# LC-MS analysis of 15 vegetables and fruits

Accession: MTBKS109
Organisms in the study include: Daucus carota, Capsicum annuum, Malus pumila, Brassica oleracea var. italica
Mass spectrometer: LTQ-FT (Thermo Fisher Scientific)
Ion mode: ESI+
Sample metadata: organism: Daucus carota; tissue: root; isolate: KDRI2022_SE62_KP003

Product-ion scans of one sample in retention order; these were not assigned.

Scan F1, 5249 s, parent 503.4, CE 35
486.4 = 125
485.3 = 999
475.5 = 215
467.3 = 52
461.4 = 41
457.5 = 79
404.6 = 43
397.4 = 79
387.4 = 44
377.1 = 47
375.2 = 59
369.4 = 50
361.1 = 158
359.3 = 91
358.3 = 80
357.5 = 98
349.2 = 40
347.3 = 42
345.4 = 53
343.4 = 55
341.3 = 54
299.2 = 68
287.3 = 50
273.2 = 69
259.2 = 70
245.1 = 69
219.1 = 63
205.0 = 44

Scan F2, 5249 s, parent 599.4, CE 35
581.4 = 999
571.4 = 631
570.7 = 104
557.4 = 83
553.5 = 174
543.4 = 389
515.4 = 106
501.3 = 216
500.4 = 149
499.7 = 89
487.3 = 110
485.4 = 80
483.3 = 115
473.3 = 293
472.3 = 115
471.3 = 357
459.4 = 106
457.3 = 223
455.3 = 155
453.4 = 80
445.4 = 128
443.3 = 100
429.4 = 95
359.2 = 120
343.2 = 80
333.3 = 81
319.2 = 111
317.2 = 100

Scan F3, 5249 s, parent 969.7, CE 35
951.6 = 999
941.7 = 341
933.7 = 93
925.7 = 57
923.7 = 86
913.6 = 493
912.8 = 83
895.6 = 124
885.8 = 59
870.6 = 120
843.6 = 204
841.5 = 560
839.6 = 68
829.6 = 61
825.6 = 119
823.5 = 164
815.6 = 136
813.6 = 69
811.6 = 60
801.6 = 62
799.5 = 130
785.5 = 89
757.5 = 61
715.6 = 66
713.4 = 90
697.5 = 64
659.5 = 57
645.5 = 70

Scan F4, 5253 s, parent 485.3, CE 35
467.3 = 999
457.3 = 579
429.4 = 117
401.3 = 233
387.3 = 358
386.4 = 164
385.5 = 142
373.3 = 186
371.2 = 107
369.3 = 178
359.3 = 452
358.3 = 110
357.2 = 309
355.3 = 100
345.3 = 110
343.2 = 338
341.3 = 192
331.3 = 193
327.2 = 117
319.3 = 117
317.2 = 124
271.2 = 115
259.2 = 148
257.2 = 132
255.0 = 99
245.1 = 150
233.1 = 109
217.1 = 112

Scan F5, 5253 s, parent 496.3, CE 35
478.4 = 575
184.0 = 999

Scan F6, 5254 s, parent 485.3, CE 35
468.4 = 999
467.3 = 441
458.4 = 541
457.4 = 379
416.3 = 129
402.3 = 188
401.4 = 171
388.3 = 320
387.3 = 405
386.3 = 204
384.3 = 146
374.3 = 158
373.3 = 140
370.4 = 163
369.3 = 134
360.3 = 348
359.3 = 357
358.3 = 279
344.3 = 300
343.2 = 327
342.2 = 187
341.3 = 208
331.3 = 141
259.2 = 137
258.1 = 159
257.2 = 158
245.1 = 156
233.1 = 138

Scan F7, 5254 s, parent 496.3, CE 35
480.4 = 999
236.1 = 108
184.0 = 41

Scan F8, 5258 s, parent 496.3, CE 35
478.4 = 578
184.0 = 999

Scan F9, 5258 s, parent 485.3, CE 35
467.4 = 999
457.4 = 649
439.5 = 202
429.3 = 210
401.4 = 231
387.3 = 467
386.3 = 140
383.3 = 145
373.3 = 219
369.3 = 169
359.3 = 438
357.3 = 293
355.3 = 128
345.3 = 176
343.3 = 450
341.3 = 177
331.1 = 191
329.4 = 118
261.2 = 120
259.1 = 146
257.2 = 117
255.2 = 124
245.1 = 143
241.2 = 139
233.1 = 199
231.1 = 160
221.1 = 115
217.1 = 155

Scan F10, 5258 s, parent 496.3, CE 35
480.4 = 999
236.1 = 102
184.0 = 41

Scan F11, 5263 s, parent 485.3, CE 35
467.5 = 999
457.3 = 500
449.3 = 105
439.5 = 202
429.4 = 108
401.4 = 173
387.3 = 454
373.1 = 133
369.4 = 240
359.3 = 565
357.3 = 242
355.3 = 126
345.4 = 129
343.2 = 349
337.2 = 142
333.4 = 111
331.4 = 130
317.3 = 179
315.2 = 112
273.2 = 123
271.2 = 110
261.1 = 110
259.3 = 118
255.2 = 103
245.2 = 166
243.2 = 205
233.2 = 244
217.0 = 141

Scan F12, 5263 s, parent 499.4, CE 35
481.4 = 999
480.4 = 492
237.1 = 41
236.1 = 114

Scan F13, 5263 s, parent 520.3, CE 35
502.4 = 999
461.3 = 65
460.3 = 38
433.4 = 193
417.2 = 51
184.0 = 443

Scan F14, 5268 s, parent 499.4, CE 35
481.4 = 999
480.4 = 219
237.2 = 46
236.1 = 87

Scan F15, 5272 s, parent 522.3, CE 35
504.8 = 34
504.1 = 999
417.2 = 132
337.3 = 270
263.3 = 83
245.2 = 50

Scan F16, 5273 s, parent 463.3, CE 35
463.0 = 332
445.4 = 999
444.3 = 119
433.6 = 105
431.5 = 91
422.2 = 197
417.0 = 62
405.4 = 112
401.4 = 104
400.5 = 103
387.7 = 68
375.4 = 69
373.1 = 92
363.2 = 96
348.2 = 91
337.3 = 356
325.2 = 60
319.4 = 73
318.3 = 57
310.4 = 63
292.2 = 62
275.3 = 100
269.0 = 58
263.3 = 104
247.1 = 72
241.2 = 60
208.0 = 67
148.9 = 83

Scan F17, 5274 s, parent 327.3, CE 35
311.2 = 21
310.2 = 999
292.2 = 42
282.3 = 75
250.1 = 68
228.2 = 28
214.1 = 34
154.8 = 29
128.9 = 35
111.0 = 22

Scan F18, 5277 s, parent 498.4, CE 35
480.4 = 999
236.1 = 98
186.1 = 38
185.0 = 52
184.0 = 110

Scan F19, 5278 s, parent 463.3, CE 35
446.7 = 271
445.6 = 601
445.0 = 999
435.1 = 470
431.4 = 253
427.2 = 223
418.1 = 319
409.5 = 139
407.5 = 214
405.4 = 611
404.3 = 190
403.4 = 514
402.8 = 145
401.0 = 199
375.8 = 141
375.1 = 345
373.4 = 740
357.7 = 364
337.4 = 980
335.0 = 131
331.6 = 154
329.1 = 299
317.6 = 638
301.7 = 148
263.2 = 195
258.4 = 150
190.8 = 169
172.4 = 139

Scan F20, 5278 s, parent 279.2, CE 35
261.1 = 999
243.1 = 556
237.1 = 120
234.9 = 119
223.1 = 194
221.2 = 205
219.1 = 102
209.2 = 245
204.9 = 108
195.0 = 150
192.9 = 116
191.0 = 107
187.1 = 169
181.0 = 122
179.1 = 180
177.0 = 126
173.1 = 161
166.9 = 142
165.1 = 216
163.0 = 127
151.0 = 140
149.0 = 162
136.9 = 231
135.0 = 93
123.0 = 233
109.0 = 204
95.0 = 344
80.9 = 162

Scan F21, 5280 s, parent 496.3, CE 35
478.4 = 522
184.0 = 999

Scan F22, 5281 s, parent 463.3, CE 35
463.4 = 125
445.2 = 999
443.7 = 82
429.1 = 115
419.4 = 155
408.4 = 85
405.2 = 359
403.3 = 227
391.3 = 104
375.5 = 123
365.1 = 121
361.1 = 287
343.2 = 77
340.5 = 152
337.3 = 757
335.3 = 92
323.5 = 185
315.4 = 152
306.4 = 134
305.4 = 124
301.1 = 149
295.3 = 140
289.0 = 120
269.0 = 77
255.4 = 98
253.2 = 143
192.9 = 129
182.8 = 302

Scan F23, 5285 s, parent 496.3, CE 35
478.4 = 592
183.9 = 999

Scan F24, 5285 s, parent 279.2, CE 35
261.1 = 999
243.2 = 717
234.9 = 174
223.1 = 264
221.2 = 219
209.1 = 371
205.0 = 112
195.1 = 240
193.0 = 115
191.1 = 175
187.1 = 124
181.0 = 151
179.1 = 116
177.0 = 210
173.1 = 221
166.9 = 150
165.0 = 188
163.0 = 130
161.0 = 134
151.0 = 250
148.9 = 180
137.0 = 276
135.0 = 136
123.0 = 235
121.0 = 128
109.0 = 236
94.9 = 341
80.9 = 135

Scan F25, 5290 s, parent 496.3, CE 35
478.4 = 579
184.0 = 999

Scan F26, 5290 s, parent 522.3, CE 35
505.2 = 999
504.6 = 133
477.3 = 38
463.5 = 30
418.2 = 47
351.3 = 41
338.4 = 362
337.6 = 96
264.3 = 59
246.3 = 21
193.3 = 23
184.1 = 51

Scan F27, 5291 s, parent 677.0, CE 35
659.2 = 999
658.2 = 886
645.4 = 243
615.8 = 276
613.1 = 145
595.0 = 394
589.6 = 86
574.5 = 126
562.4 = 169
559.6 = 100
491.4 = 115
489.4 = 160
473.4 = 122
461.3 = 181
457.0 = 165
455.3 = 136
451.2 = 100
435.5 = 101
425.3 = 86
422.4 = 125
396.4 = 130
374.1 = 105
315.0 = 99
279.3 = 187
271.2 = 111
257.1 = 167
250.9 = 188
239.2 = 144

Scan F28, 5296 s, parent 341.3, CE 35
325.2 = 999
307.2 = 58
301.1 = 45
265.0 = 22
247.1 = 28
137.0 = 26

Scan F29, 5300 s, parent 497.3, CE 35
480.4 = 34
479.4 = 640
478.5 = 80
461.1 = 36
383.4 = 42
298.0 = 26
267.2 = 23
239.3 = 23
185.1 = 304
184.0 = 999

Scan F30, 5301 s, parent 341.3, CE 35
325.2 = 999
307.3 = 87
301.1 = 34
247.1 = 22
109.0 = 26

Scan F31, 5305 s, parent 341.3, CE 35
323.2 = 999
305.3 = 38
299.2 = 45
247.2 = 78
187.0 = 34
183.1 = 23
172.9 = 29
157.0 = 22
149.0 = 29
142.9 = 21
135.0 = 66
120.9 = 52
109.0 = 26

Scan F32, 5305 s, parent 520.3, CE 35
502.4 = 999
183.9 = 403

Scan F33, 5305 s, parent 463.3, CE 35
446.8 = 110
445.3 = 708
444.5 = 125
433.1 = 84
427.4 = 75
419.2 = 56
418.0 = 64
414.1 = 68
405.6 = 149
403.2 = 176
401.1 = 106
400.4 = 82
392.1 = 46
389.2 = 170
375.3 = 118
361.1 = 46
347.1 = 163
346.3 = 83
337.3 = 999
305.1 = 52
301.0 = 96
249.2 = 107
233.2 = 114
216.2 = 43
209.3 = 63
195.1 = 57
183.2 = 78
163.0 = 44

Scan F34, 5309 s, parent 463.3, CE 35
453.7 = 61
445.3 = 999
427.3 = 243
417.2 = 136
414.3 = 79
405.2 = 98
403.2 = 111
384.2 = 51
382.1 = 86
381.4 = 100
361.6 = 64
353.3 = 78
349.5 = 132
337.3 = 512
328.3 = 64
325.2 = 104
319.3 = 73
317.4 = 57
307.6 = 103
287.1 = 52
275.1 = 53
267.0 = 74
255.1 = 57
227.1 = 53
213.0 = 68
200.0 = 56
168.0 = 51
136.1 = 61

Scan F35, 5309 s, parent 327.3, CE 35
311.1 = 29
310.2 = 999
309.6 = 103
292.1 = 49
282.1 = 68
250.2 = 81
249.5 = 27
228.2 = 44
214.1 = 46
213.1 = 27
156.0 = 20
144.0 = 23
142.9 = 20
129.0 = 32
97.0 = 20

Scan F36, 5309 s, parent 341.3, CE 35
326.3 = 21
325.2 = 999
307.2 = 50
301.3 = 31
249.3 = 20
123.0 = 27
109.0 = 27

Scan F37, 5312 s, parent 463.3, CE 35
463.3 = 74
452.8 = 60
445.2 = 999
419.3 = 144
404.9 = 161
403.1 = 177
400.8 = 67
399.4 = 73
392.7 = 73
363.1 = 171
357.5 = 113
344.8 = 168
343.5 = 54
337.3 = 997
323.3 = 61
299.2 = 74
296.1 = 92
285.1 = 63
274.4 = 58
271.1 = 61
269.2 = 99
264.2 = 86
263.0 = 111
260.9 = 64
236.9 = 83
195.2 = 65
183.0 = 50
181.2 = 66

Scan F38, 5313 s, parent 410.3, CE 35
393.5 = 45
392.4 = 260
391.4 = 151
374.4 = 110
352.2 = 33
322.4 = 23
312.3 = 42
310.4 = 31
292.9 = 138
292.3 = 85
257.3 = 24
233.0 = 999
215.2 = 101
123.0 = 20

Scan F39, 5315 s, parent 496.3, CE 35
478.4 = 669
184.0 = 999

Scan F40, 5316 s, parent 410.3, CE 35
393.4 = 91
392.3 = 407
391.3 = 87
374.5 = 55
365.5 = 25
356.5 = 38
352.2 = 29
347.1 = 53
320.2 = 26
312.4 = 134
310.2 = 35
293.3 = 34
292.6 = 289
264.4 = 22
233.0 = 999
215.1 = 86
205.2 = 21
192.0 = 21
143.1 = 20
122.9 = 26

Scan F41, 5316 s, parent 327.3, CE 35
311.1 = 21
310.2 = 999
300.2 = 21
297.2 = 29
292.3 = 30
282.2 = 80
252.0 = 30
250.2 = 75
249.2 = 29
234.2 = 27
230.1 = 29
228.1 = 40
214.0 = 50
212.9 = 46
143.9 = 23
142.9 = 22
94.9 = 20

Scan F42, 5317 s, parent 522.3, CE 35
505.2 = 999
479.4 = 21
477.4 = 54
463.4 = 36
449.2 = 59
425.2 = 23
417.3 = 66
398.9 = 22
365.4 = 24
338.3 = 266
337.4 = 46
309.0 = 21
264.2 = 88
263.3 = 52
246.4 = 27
155.0 = 20

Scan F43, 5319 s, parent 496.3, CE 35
478.4 = 614
451.7 = 22
184.0 = 999

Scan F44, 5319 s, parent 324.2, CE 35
268.1 = 999
212.0 = 29

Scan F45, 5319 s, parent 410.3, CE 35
393.3 = 131
392.2 = 337
391.3 = 140
378.5 = 54
374.2 = 85
369.1 = 29
368.1 = 35
367.5 = 43
364.4 = 60
352.2 = 96
350.2 = 69
332.2 = 30
312.1 = 73
310.0 = 57
295.4 = 27
292.9 = 242
292.2 = 223
289.2 = 69
275.0 = 27
264.2 = 36
233.1 = 999
226.0 = 28
214.8 = 73
212.2 = 27
207.1 = 26
147.0 = 53
145.1 = 32
137.0 = 36

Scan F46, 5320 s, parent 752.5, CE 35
736.0 = 26
735.2 = 999
729.3 = 31
691.1 = 27
665.6 = 26
660.4 = 26
647.3 = 54
623.3 = 102
603.7 = 30
585.2 = 26
553.3 = 26
492.4 = 40
471.3 = 41
455.1 = 21
409.0 = 25
397.2 = 47
380.8 = 21
352.9 = 41
277.3 = 103
265.1 = 46
221.3 = 20

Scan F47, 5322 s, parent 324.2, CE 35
268.1 = 999
212.1 = 34

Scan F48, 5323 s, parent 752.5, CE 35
747.6 = 28
735.4 = 999
734.8 = 119
716.8 = 22
714.1 = 21
706.9 = 36
706.0 = 29
691.2 = 45
650.4 = 26
647.4 = 52
623.4 = 87
604.3 = 24
591.2 = 30
590.2 = 23
515.1 = 35
484.9 = 25
455.4 = 22
441.3 = 21
425.4 = 22
419.7 = 45
397.2 = 48
351.1 = 21
321.1 = 44
309.0 = 32
305.3 = 22
303.2 = 36
277.1 = 63
265.2 = 44

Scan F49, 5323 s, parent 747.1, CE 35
730.1 = 318
729.1 = 999
728.3 = 666
711.3 = 215
701.2 = 478
693.2 = 395
689.4 = 434
660.0 = 263
644.2 = 694
639.5 = 247
596.0 = 220
592.8 = 648
591.3 = 539
571.4 = 273
561.2 = 300
560.5 = 218
558.3 = 371
552.4 = 222
532.7 = 294
524.2 = 333
519.7 = 270
485.4 = 336
438.4 = 286
415.4 = 333
356.9 = 235
353.3 = 324
338.9 = 244
293.2 = 344

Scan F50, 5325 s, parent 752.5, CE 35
735.2 = 999
733.2 = 26
720.1 = 72
718.4 = 20
717.6 = 49
716.3 = 36
710.3 = 20
699.2 = 47
692.3 = 21
691.3 = 44
678.4 = 40
664.4 = 32
647.5 = 31
623.6 = 23
498.1 = 38
486.1 = 25
403.3 = 37
319.1 = 29
309.2 = 23
277.1 = 86
275.0 = 28
233.1 = 45

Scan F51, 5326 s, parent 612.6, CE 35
603.9 = 632
595.4 = 999
594.4 = 939
593.5 = 227
582.2 = 266
580.7 = 347
577.3 = 629
571.2 = 358
567.3 = 320
559.2 = 226
554.8 = 313
553.7 = 211
548.8 = 295
545.1 = 403
536.2 = 245
482.2 = 193
480.9 = 301
474.9 = 344
426.1 = 200
425.2 = 220
413.4 = 211
402.9 = 219
357.3 = 261
350.0 = 283
339.5 = 249
325.5 = 242
315.1 = 293
269.1 = 431
